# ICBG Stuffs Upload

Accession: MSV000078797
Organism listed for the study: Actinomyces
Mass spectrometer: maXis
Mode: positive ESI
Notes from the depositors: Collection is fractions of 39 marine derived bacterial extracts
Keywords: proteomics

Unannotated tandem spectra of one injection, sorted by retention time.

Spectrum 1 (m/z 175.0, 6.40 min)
175.0/100; 77.8/55; 157.0/49; 98.0/48; 116.0/45; 158.0/44; 159.1/40; 120.9/39; 133.1/39; 138.9/39; 126.0/37; 141.0/36; 152.9/25; 166.1/13

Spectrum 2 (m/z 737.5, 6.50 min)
737.5/100; 564.8/37; 648.7/37; 135.0/36; 176.0/33; 598.7/33; 491.3/32; 370.9/30; 737.6/30; 227.0/30; 477.3/30; 506.3/26; 734.5/26; 367.3/25

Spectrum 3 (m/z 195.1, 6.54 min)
175.0/100; 157.0/94; 139.0/72; 51.6/43; 83.4/38; 63.1/36; 121.0/34; 134.9/34; 157.0/31; 158.3/30; 178.9/28; 195.1/28; 155.0/25; 65.6/23

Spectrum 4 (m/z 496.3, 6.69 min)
184.1/100; 104.1/40; 126.9/29; 408.8/29; 125.0/26; 114.7/23; 224.9/23; 183.1/22; 478.3/21; 80.7/21; 336.9/21; 185.0/20; 419.3/19; 496.3/19

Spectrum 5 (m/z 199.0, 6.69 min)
175.0/100; 177.0/82; 139.0/70; 175.0/65; 137.0/58; 184.1/58; 157.0/57; 115.0/55; 129.0/53; 140.9/52; 169.1/48; 153.0/47; 195.0/42; 141.0/39

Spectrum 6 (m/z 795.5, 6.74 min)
795.5/100; 564.7/57; 736.6/54; 685.0/53; 526.8/52; 572.0/52; 660.7/52; 534.8/44; 544.5/44; 392.9/43; 349.2/40; 626.3/38; 725.0/37; 438.9/36

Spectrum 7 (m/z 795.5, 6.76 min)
795.5/100; 727.0/49; 795.5/49; 267.3/47; 543.3/47; 605.8/47; 388.9/46; 710.8/44; 395.2/41; 415.9/41; 749.3/41; 564.9/39; 598.8/39; 412.9/37

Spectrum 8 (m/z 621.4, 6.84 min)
621.4/100; 440.8/36; 263.1/36; 420.2/36; 228.1/35; 281.2/34; 519.3/33; 479.8/30; 336.2/29; 409.2/27; 543.8/26; 135.0/24; 376.7/22; 402.3/22

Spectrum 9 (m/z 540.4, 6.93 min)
283.3/100; 102.1/70; 340.3/69; 366.3/29; 341.3/28; 284.3/24; 312.0/21; 360.9/19; 58.1/19; 312.8/18; 123.1/18; 125.0/18; 95.1/18; 409.3/18

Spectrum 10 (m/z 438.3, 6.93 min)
438.3/100; 267.2/90; 304.9/78; 207.1/75; 255.1/73; 227.1/65; 358.8/63; 125.1/62; 281.0/62; 290.8/57; 303.9/53; 338.9/53; 306.2/48

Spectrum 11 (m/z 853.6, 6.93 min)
853.6/100; 853.7/37; 800.5/32; 630.7/31; 159.0/30; 705.5/30; 605.3/29; 850.4/28; 534.8/27; 170.1/26; 292.9/26; 418.8/26; 548.3/26; 650.7/26

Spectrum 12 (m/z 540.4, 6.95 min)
340.3/100; 284.3/64; 283.3/48; 341.3/40; 128.1/36; 443.0/34; 368.5/31; 296.7/31; 339.6/29; 203.7/28; 179.1/27; 505.8/27; 79.0/26; 189.0/26
